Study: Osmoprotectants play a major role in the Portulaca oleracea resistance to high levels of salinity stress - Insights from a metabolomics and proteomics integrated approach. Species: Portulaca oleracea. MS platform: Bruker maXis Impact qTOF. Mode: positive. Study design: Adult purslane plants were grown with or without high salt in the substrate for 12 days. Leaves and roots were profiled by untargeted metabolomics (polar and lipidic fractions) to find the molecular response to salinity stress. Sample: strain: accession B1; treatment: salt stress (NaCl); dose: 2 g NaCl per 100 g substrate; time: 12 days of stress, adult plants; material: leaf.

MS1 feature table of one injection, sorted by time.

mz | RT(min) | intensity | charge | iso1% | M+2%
818.589 | 2.27 | 1.1e3 | - | - | -
313.274 | 2.28 | 1.4e3 | - | - | -
509.848 | 2.28 | 9.8e2 | - | - | -
495.363 | 2.29 | 1.1e3 | - | - | -
495.570 | 2.30 | 2.1e3 | - | - | -
783.502 | 2.30 | 1.2e3 | - | - | -
809.575 | 2.30 | 9.4e2 | 2 | 71 | -
1159.846 | 2.30 | 8.5e2 | - | - | -
781.058 | 2.30 | 8.3e2 | - | - | -
460.365 | 2.31 | 2.2e3 | - | - | -
600.449 | 2.31 | 1.9e3 | - | - | -
613.425 | 2.31 | 1.1e3 | - | - | -
533.414 | 2.32 | 1.8e3 | - | - | -
1029.572 | 2.32 | 1.7e3 | 1 | 59 | 40
1160.851 | 2.32 | 1.1e3 | - | - | -
818.589 | 2.32 | 1.1e3 | - | - | -
429.315 | 2.32 | 1.5e3 | - | - | -
285.221 | 2.32 | 1.3e3 | - | - | -
331.924 | 2.32 | 8.8e2 | - | - | -
420.319 | 2.33 | 1.2e3 | - | - | -
867.618 | 2.33 | 1.0e3 | - | - | -
430.320 | 2.33 | 9.2e2 | - | - | -
354.285 | 2.33 | 8.5e2 | - | - | -
607.392 | 2.34 | 1.7e3 | 1 | 58 | -
389.134 | 2.34 | 1.3e3 | - | - | -
349.253 | 2.34 | 1.1e3 | - | - | -
1097.558 | 2.34 | 1.0e3 | 1 | 84 | -
681.493 | 2.34 | 9.4e2 | - | - | -
1175.823 | 2.34 | 8.2e2 | 1 | 78 | -
567.419 | 2.35 | 1.8e3 | - | - | -
333.257 | 2.35 | 1.4e3 | - | - | -
477.369 | 2.35 | 1.3e3 | - | - | -
925.660 | 2.35 | 1.1e3 | - | - | -
345.133 | 2.35 | 1.0e3 | - | - | -
955.184 | 2.35 | 8.1e2 | - | - | -
371.101 | 2.36 | 9.9e2 | - | - | -
356.909 | 2.37 | 1.1e3 | - | - | -
468.388 | 2.37 | 8.8e2 | - | - | -
457.263 | 2.37 | 1.7e3 | - | - | -
312.327 | 2.37 | 1.1e3 | - | - | -
879.497 | 2.38 | 1.2e3 | - | - | -
693.446 | 2.38 | 1.1e3 | - | - | -
1012.721 | 2.38 | 8.5e2 | - | - | -
830.554 | 2.38 | 8.0e2 | - | - | -
331.261 | 2.39 | 1.6e3 | - | - | -
331.923 | 2.39 | 9.9e2 | - | - | -
689.494 | 2.40 | 1.3e3 | - | - | -
868.509 | 2.40 | 8.9e2 | - | - | -
490.860 | 2.41 | 9.1e2 | - | - | -
758.474 | 2.41 | 8.1e2 | - | - | -
441.298 | 2.42 | 2.1e3 | 1 | 39 | -
583.416 | 2.42 | 1.2e3 | - | - | -
802.526 | 2.42 | 1.2e3 | - | - | -
671.465 | 2.42 | 1.0e3 | - | - | -
471.795 | 2.42 | 8.8e2 | - | - | -
936.491 | 2.43 | 1.1e3 | - | - | -
839.491 | 2.44 | 1.4e3 | - | - | -
429.372 | 2.44 | 1.1e3 | - | - | -
393.338 | 2.44 | 1.0e3 | - | - | -
810.079 | 2.44 | 8.7e2 | - | - | -
681.492 | 2.44 | 8.4e2 | - | - | -
925.530 | 2.46 | 2.2e3 | 1 | 84 | 53
818.511 | 2.46 | 1.5e3 | 1 | 58 | -
1344.914 | 2.46 | 9.4e2 | - | - | -
982.647 | 2.46 | 9.2e2 | - | - | -
769.497 | 2.47 | 1.5e3 | 1 | 44 | -
697.480 | 2.47 | 1.5e3 | - | - | -
1001.476 | 2.47 | 1.5e3 | - | - | -
798.172 | 2.47 | 1.2e3 | - | - | -
1069.465 | 2.47 | 8.6e2 | - | - | -
337.273 | 2.47 | 1.6e3 | - | - | -
719.460 | 2.47 | 1.3e3 | - | - | -
616.491 | 2.47 | 1.3e3 | - | - | -
599.503 | 2.47 | 1.0e3 | - | - | -
882.484 | 2.47 | 1.0e3 | - | - | -
1032.410 | 2.47 | 8.4e2 | - | - | -
740.528 | 2.48 | 1.8e3 | - | - | -
798.235 | 2.48 | 1.6e3 | - | - | -
897.439 | 2.48 | 1.4e3 | - | - | -
798.086 | 2.48 | 1.2e3 | - | - | -
939.448 | 2.48 | 1.2e3 | - | - | -
965.426 | 2.48 | 1.1e3 | - | - | -
949.459 | 2.48 | 1.1e3 | - | - | -
324.152 | 2.48 | 1.0e3 | - | - | -
1577.056 | 2.48 | 8.6e2 | - | - | -
859.485 | 2.49 | 1.8e3 | 1 | 49 | -
820.591 | 2.49 | 1.2e3 | 1 | 55 | -
806.574 | 2.49 | 1.1e3 | 1 | 61 | -
917.465 | 2.50 | 1.9e3 | 1 | 54 | -
792.865 | 2.50 | 1.9e3 | 1 | 74 | -
793.125 | 2.50 | 1.6e3 | - | - | -
798.184 | 2.50 | 1.6e3 | - | - | -
896.433 | 2.50 | 1.2e3 | - | - | -
792.300 | 2.50 | 1.1e3 | - | - | -
1591.027 | 2.50 | 1.1e3 | 1 | 84 | -
333.243 | 2.51 | 1.9e3 | - | - | -
757.525 | 2.51 | 1.5e3 | 1 | 69 | -
797.821 | 2.51 | 1.4e3 | 1 | 78 | -
793.976 | 2.51 | 1.4e3 | - | - | -
797.937 | 2.51 | 1.3e3 | - | - | -
797.250 | 2.51 | 1.1e3 | - | - | -
436.278 | 2.51 | 1.1e3 | - | - | -
799.230 | 2.51 | 1.0e3 | - | - | -
427.357 | 2.52 | 2.2e3 | - | - | -
793.220 | 2.52 | 2.1e3 | 1 | 54 | -
881.472 | 2.52 | 1.3e3 | - | - | -
833.587 | 2.52 | 1.1e3 | 1 | 76 | -
417.372 | 2.52 | 9.0e2 | - | - | -
828.446 | 2.52 | 1.5e3 | 1 | 66 | -
964.420 | 2.52 | 1.3e3 | - | - | -
354.284 | 2.52 | 9.5e2 | - | - | -
1343.908 | 2.52 | 8.9e2 | - | - | -
784.555 | 2.52 | 8.6e2 | - | - | -
728.521 | 2.53 | 1.5e3 | 1 | 59 | -
308.303 | 2.53 | 1.2e3 | - | - | -
927.473 | 2.53 | 1.1e3 | 1 | 72 | -
760.510 | 2.53 | 9.9e2 | - | - | -
743.483 | 2.54 | 2.2e3 | 1 | 77 | -
867.515 | 2.54 | 1.2e3 | - | - | -
765.463 | 2.54 | 9.8e2 | - | - | -
308.194 | 2.54 | 9.3e2 | - | - | -
716.566 | 2.55 | 2.2e3 | 1 | 49 | -
947.731 | 2.55 | 1.7e3 | 1 | 91 | -
428.359 | 2.55 | 9.9e2 | - | - | -
840.576 | 2.55 | 9.2e2 | - | - | -
861.546 | 2.55 | 8.9e2 | - | - | -
878.575 | 2.56 | 1.1e3 | 1 | 69 | -
806.556 | 2.56 | 8.2e2 | - | - | -
462.441 | 2.57 | 1.4e3 | - | - | -
441.298 | 2.57 | 1.1e3 | - | - | -
1031.752 | 2.57 | 8.5e2 | - | - | -
551.493 | 2.57 | 1.4e3 | - | - | -
844.528 | 2.57 | 9.3e2 | - | - | -
468.389 | 2.57 | 9.3e2 | - | - | -
453.335 | 2.57 | 9.1e2 | - | - | -
953.559 | 2.58 | 1.6e3 | 1 | 66 | -
455.347 | 2.58 | 1.0e3 | - | - | -
366.374 | 2.58 | 8.4e2 | - | - | -
471.795 | 2.59 | 2.0e3 | - | - | -
489.806 | 2.59 | 1.5e3 | - | - | -
843.524 | 2.59 | 1.0e3 | - | - | -
509.849 | 2.59 | 9.9e2 | - | - | -
297.278 | 2.59 | 9.0e2 | - | - | -
925.660 | 2.59 | 8.4e2 | - | - | -
356.909 | 2.61 | 1.2e3 | - | - | -
360.324 | 2.61 | 8.8e2 | - | - | -
437.360 | 2.62 | 1.2e3 | - | - | -
810.571 | 2.62 | 1.4e3 | - | - | -
828.558 | 2.62 | 9.9e2 | - | - | -
362.926 | 2.62 | 9.0e2 | - | - | -
397.370 | 2.62 | 8.1e2 | - | - | -
810.575 | 2.63 | 1.2e3 | - | - | -
470.332 | 2.63 | 1.2e3 | - | - | -
607.391 | 2.64 | 1.9e3 | 1 | 58 | -
979.574 | 2.64 | 1.9e3 | 1 | 76 | 44
457.260 | 2.64 | 1.3e3 | - | - | -
591.417 | 2.65 | 1.8e3 | - | - | -
485.303 | 2.65 | 1.7e3 | 1 | 39 | -
966.611 | 2.65 | 1.1e3 | - | - | -
310.913 | 2.65 | 1.0e3 | - | - | -
599.444 | 2.66 | 1.6e3 | - | - | -
600.451 | 2.67 | 1.2e3 | - | - | -
587.356 | 2.67 | 1.1e3 | - | - | -
438.378 | 2.67 | 9.6e2 | - | - | -
592.456 | 2.68 | 1.9e3 | - | - | -
587.419 | 2.68 | 1.4e3 | - | - | -
567.420 | 2.68 | 1.1e3 | - | - | -
592.424 | 2.68 | 8.9e2 | - | - | -
526.432 | 2.68 | 8.9e2 | - | - | -
855.621 | 2.68 | 8.2e2 | - | - | -
614.390 | 2.69 | 1.7e3 | 1 | 52 | -
773.518 | 2.70 | 1.7e3 | - | - | -
340.357 | 2.71 | 2.0e3 | - | - | -
837.548 | 2.71 | 1.4e3 | 1 | 53 | -
774.520 | 2.72 | 1.4e3 | - | - | -
926.163 | 2.72 | 1.0e3 | - | - | -
681.493 | 2.72 | 9.8e2 | - | - | -
371.227 | 2.72 | 8.2e2 | - | - | -
469.329 | 2.72 | 2.2e3 | - | - | -
854.575 | 2.72 | 1.6e3 | 1 | 54 | -
782.472 | 2.72 | 1.4e3 | - | - | -
859.531 | 2.72 | 8.5e2 | - | - | -
313.274 | 2.72 | 8.4e2 | - | - | -
789.492 | 2.72 | 8.3e2 | - | - | -
783.470 | 2.73 | 1.2e3 | - | - | -
433.332 | 2.73 | 1.0e3 | - | - | -
354.283 | 2.73 | 9.0e2 | - | - | -
502.337 | 2.73 | 8.9e2 | - | - | -
691.510 | 2.74 | 2.2e3 | - | - | -
673.480 | 2.74 | 1.0e3 | - | - | -
870.523 | 2.75 | 2.0e3 | 1 | 76 | -
939.514 | 2.75 | 1.8e3 | - | - | -
835.468 | 2.75 | 9.7e2 | - | - | -
312.298 | 2.75 | 9.5e2 | - | - | -
307.299 | 2.75 | 9.4e2 | - | - | -
903.453 | 2.75 | 8.6e2 | - | - | -
490.861 | 2.75 | 8.5e2 | - | - | -
767.481 | 2.76 | 2.2e3 | 1 | 45 | -
781.259 | 2.76 | 8.8e2 | - | - | -
353.267 | 2.76 | 8.3e2 | - | - | -
819.513 | 2.77 | 1.9e3 | - | - | -
781.064 | 2.77 | 1.1e3 | - | - | -
761.475 | 2.77 | 9.3e2 | - | - | -
804.541 | 2.77 | 2.1e3 | 1 | 37 | -
695.461 | 2.78 | 1.0e3 | - | - | -
1215.748 | 2.78 | 1.0e3 | 1 | 87 | -
607.291 | 2.78 | 9.3e2 | - | - | -
1346.929 | 2.79 | 1.1e3 | - | - | -
820.513 | 2.79 | 8.7e2 | - | - | -
861.498 | 2.82 | 1.0e3 | - | - | -
717.525 | 2.82 | 2.0e3 | - | - | -
578.522 | 2.82 | 2.0e3 | - | - | -
362.925 | 2.82 | 1.1e3 | - | - | -
308.194 | 2.82 | 9.4e2 | - | - | -
793.496 | 2.83 | 1.1e3 | - | - | -
699.494 | 2.83 | 1.0e3 | - | - | -
549.406 | 2.83 | 9.5e2 | - | - | -
468.340 | 2.83 | 9.4e2 | - | - | -
936.507 | 2.83 | 8.7e2 | - | - | -
721.477 | 2.83 | 8.5e2 | - | - | -
867.621 | 2.83 | 8.1e2 | - | - | -
771.514 | 2.84 | 2.2e3 | 1 | 46 | -
377.284 | 2.84 | 1.6e3 | - | - | -
919.484 | 2.84 | 1.2e3 | - | - | -
759.216 | 2.84 | 1.0e3 | - | - | -
372.319 | 2.84 | 9.4e2 | - | - | -
476.457 | 2.84 | 9.4e2 | - | - | -
452.394 | 2.85 | 1.1e3 | - | - | -
941.465 | 2.85 | 8.9e2 | - | - | -
935.506 | 2.86 | 1.4e3 | - | - | -
1345.925 | 2.86 | 9.7e2 | - | - | -
327.077 | 2.86 | 8.6e2 | - | - | -
885.543 | 2.86 | 8.2e2 | - | - | -
337.274 | 2.87 | 1.5e3 | - | - | -
946.644 | 2.87 | 1.0e3 | - | - | -
335.259 | 2.87 | 1.8e3 | - | - | -
868.521 | 2.87 | 1.5e3 | - | - | -
597.484 | 2.87 | 1.3e3 | - | - | -
863.564 | 2.87 | 1.2e3 | - | - | -
359.315 | 2.87 | 8.8e2 | - | - | -
880.591 | 2.88 | 1.7e3 | 1 | 67 | -
577.445 | 2.88 | 1.5e3 | - | - | -
769.558 | 2.88 | 1.0e3 | - | - | -
809.578 | 2.88 | 1.0e3 | 2 | 80 | -
803.390 | 2.88 | 8.6e2 | - | - | -
700.503 | 2.89 | 1.2e3 | - | - | -
951.601 | 2.89 | 1.1e3 | - | - | -
739.535 | 2.89 | 8.9e2 | - | - | -
1222.992 | 2.90 | 8.3e2 | - | - | -
786.572 | 2.92 | 1.6e3 | 1 | 45 | -
1145.821 | 2.92 | 1.1e3 | - | - | -
768.556 | 2.92 | 2.1e3 | - | - | -
1170.910 | 2.92 | 1.8e3 | 1 | 101 | 51
989.705 | 2.92 | 1.4e3 | 1 | 53 | -
602.437 | 2.92 | 1.4e3 | - | - | -
719.378 | 2.92 | 1.3e3 | - | - | -
683.391 | 2.92 | 8.1e2 | - | - | -
735.403 | 2.93 | 2.1e3 | 1 | 57 | -
427.379 | 2.93 | 8.2e2 | - | - | -
415.392 | 2.94 | 1.0e3 | - | - | -
481.344 | 2.94 | 1.0e3 | - | - | -
661.397 | 2.94 | 1.0e3 | - | - | -
729.386 | 2.94 | 9.4e2 | - | - | -
955.574 | 2.95 | 1.8e3 | 1 | 74 | -
543.492 | 2.95 | 1.2e3 | - | - | -
438.378 | 2.95 | 9.2e2 | - | - | -
1061.783 | 2.95 | 8.8e2 | 1 | 80 | -
617.466 | 2.96 | 1.1e3 | - | - | -
640.453 | 2.96 | 8.7e2 | - | - | -
741.360 | 2.96 | 8.6e2 | - | - | -
859.642 | 2.97 | 1.7e3 | 1 | 67 | -
893.759 | 2.97 | 1.4e3 | - | - | -
601.497 | 2.97 | 1.3e3 | - | - | -
787.532 | 2.97 | 1.1e3 | - | - | -
523.864 | 2.97 | 1.5e3 | - | - | -
464.409 | 2.97 | 8.3e2 | - | - | -
1016.760 | 2.98 | 1.5e3 | 1 | 53 | -
509.847 | 2.98 | 9.0e2 | - | - | -
388.254 | 2.99 | 1.2e3 | - | - | -
897.141 | 2.99 | 8.7e2 | - | - | -
408.310 | 3.00 | 8.3e2 | - | - | -
931.727 | 3.01 | 1.3e3 | 1 | 65 | -
432.383 | 3.01 | 1.2e3 | - | - | -
310.913 | 3.01 | 1.2e3 | - | - | -
482.405 | 3.01 | 1.0e3 | - | - | -
1015.756 | 3.02 | 1.9e3 | - | - | -
840.587 | 3.02 | 1.1e3 | - | - | -
894.762 | 3.02 | 9.1e2 | - | - | -
931.727 | 3.03 | 1.3e3 | 1 | 65 | -
359.315 | 3.03 | 9.4e2 | - | - | -
812.587 | 3.03 | 8.6e2 | - | - | -
896.642 | 3.03 | 8.6e2 | - | - | -
758.469 | 3.04 | 1.4e3 | - | - | -
471.795 | 3.04 | 1.2e3 | - | - | -
549.406 | 3.04 | 1.0e3 | - | - | -
393.370 | 3.06 | 8.8e2 | - | - | -
307.300 | 3.07 | 9.6e2 | - | - | -
297.878 | 3.07 | 9.2e2 | - | - | -
837.581 | 3.07 | 1.3e3 | - | - | -
737.492 | 3.07 | 1.0e3 | - | - | -
362.926 | 3.07 | 9.7e2 | - | - | -
759.474 | 3.07 | 8.5e2 | - | - | -
468.356 | 3.08 | 1.3e3 | - | - | -
797.581 | 3.08 | 1.0e3 | - | - | -
484.332 | 3.09 | 1.7e3 | - | - | -
816.649 | 3.09 | 1.7e3 | 1 | 61 | -
569.435 | 3.09 | 1.1e3 | - | - | -
822.604 | 3.09 | 9.2e2 | - | - | -
757.249 | 3.10 | 1.1e3 | - | - | -
758.883 | 3.10 | 1.0e3 | - | - | -
816.925 | 3.10 | 8.7e2 | - | - | -
766.558 | 3.11 | 1.6e3 | - | - | -
784.487 | 3.11 | 1.5e3 | - | - | -
587.357 | 3.11 | 1.2e3 | - | - | -
436.277 | 3.11 | 1.1e3 | - | - | -
577.519 | 3.12 | 1.8e3 | 1 | 39 | -
324.152 | 3.12 | 8.7e2 | - | - | -
465.350 | 3.12 | 2.3e3 | 1 | 49 | 58
749.533 | 3.13 | 1.6e3 | - | - | -
410.386 | 3.13 | 1.4e3 | - | - | -
448.385 | 3.13 | 1.1e3 | - | - | -
785.489 | 3.13 | 1.1e3 | - | - | -
334.268 | 3.13 | 1.1e3 | - | - | -
767.561 | 3.13 | 9.4e2 | - | - | -
315.156 | 3.13 | 8.6e2 | - | - | -
838.595 | 3.14 | 1.2e3 | - | - | -
751.535 | 3.14 | 9.2e2 | - | - | -
434.360 | 3.14 | 8.6e2 | - | - | -
867.617 | 3.15 | 1.1e3 | 2 | 69 | -
982.594 | 3.16 | 1.7e3 | - | - | -
806.612 | 3.16 | 1.4e3 | - | - | -
866.602 | 3.16 | 1.1e3 | - | - | -
596.488 | 3.16 | 1.0e3 | - | - | -
782.966 | 3.16 | 9.9e2 | - | - | -
507.323 | 3.17 | 1.6e3 | - | - | -
579.459 | 3.17 | 1.3e3 | - | - | -
399.398 | 3.17 | 1.1e3 | - | - | -
450.376 | 3.17 | 9.3e2 | - | - | -
782.987 | 3.17 | 1.4e3 | - | - | -
471.380 | 3.17 | 1.2e3 | - | - | -
783.276 | 3.17 | 1.1e3 | - | - | -
789.627 | 3.18 | 1.4e3 | - | - | -
406.376 | 3.18 | 1.3e3 | - | - | -
772.583 | 3.18 | 1.1e3 | - | - | -
782.883 | 3.18 | 1.0e3 | - | - | -
896.640 | 3.18 | 9.3e2 | - | - | -
692.522 | 3.19 | 1.6e3 | 1 | 55 | -
569.430 | 3.19 | 1.1e3 | - | - | -
492.353 | 3.20 | 9.2e2 | - | - | -
821.529 | 3.21 | 2.1e3 | 1 | 39 | -
425.801 | 3.21 | 1.1e3 | - | - | -
783.001 | 3.21 | 8.3e2 | - | - | -
981.591 | 3.22 | 2.0e3 | - | - | -
492.478 | 3.22 | 1.3e3 | - | - | -
486.307 | 3.22 | 1.3e3 | - | - | -
591.498 | 3.22 | 1.2e3 | - | - | -
870.537 | 3.22 | 9.2e2 | - | - | -
468.390 | 3.22 | 9.0e2 | - | - | -
953.614 | 3.22 | 8.6e2 | - | - | -
821.588 | 3.23 | 1.7e3 | 1 | 58 | -
419.351 | 3.23 | 9.8e2 | - | - | -
793.507 | 3.24 | 1.1e3 | - | - | -
509.849 | 3.24 | 1.0e3 | - | - | -
762.567 | 3.24 | 8.2e2 | - | - | -
799.603 | 3.25 | 1.6e3 | - | - | -
331.922 | 3.25 | 9.4e2 | - | - | -
955.184 | 3.25 | 8.0e2 | - | - | -
869.537 | 3.26 | 1.1e3 | - | - | -
345.144 | 3.26 | 9.6e2 | - | - | -
377.327 | 3.26 | 8.5e2 | - | - | -
926.163 | 3.26 | 8.4e2 | - | - | -
720.188 | 3.27 | 9.2e2 | - | - | -
453.785 | 3.27 | 8.8e2 | - | - | -
790.629 | 3.27 | 8.8e2 | - | - | -
425.399 | 3.27 | 1.9e3 | 1 | 36 | -
948.661 | 3.27 | 8.1e2 | - | - | -
810.078 | 3.28 | 9.0e2 | - | - | -
762.575 | 3.28 | 8.3e2 | - | - | -
897.141 | 3.30 | 9.6e2 | - | - | -
551.423 | 3.30 | 8.7e2 | - | - | -
911.650 | 3.31 | 2.1e3 | 1 | 53 | -
481.365 | 3.31 | 1.8e3 | - | - | -
466.395 | 3.31 | 1.0e3 | - | - | -
444.415 | 3.31 | 1.3e3 | - | - | -
681.493 | 3.31 | 1.0e3 | - | - | -
642.800 | 3.31 | 8.4e2 | - | - | -
473.828 | 3.34 | 1.2e3 | - | - | -
490.860 | 3.34 | 9.6e2 | - | - | -
1521.969 | 3.34 | 8.7e2 | - | - | -
941.532 | 3.34 | 8.4e2 | - | - | -
778.232 | 3.35 | 1.0e3 | - | - | -
339.345 | 3.36 | 9.3e2 | - | - | -
295.299 | 3.36 | 9.2e2 | - | - | -
722.515 | 3.36 | 8.7e2 | 2 | 71 | -
808.583 | 3.37 | 9.2e2 | - | - | -
297.242 | 3.38 | 9.1e2 | - | - | -
941.532 | 3.39 | 8.4e2 | - | - | -
809.578 | 3.40 | 1.0e3 | - | - | -
701.512 | 3.40 | 9.3e2 | - | - | -
623.030 | 3.40 | 8.4e2 | - | - | -
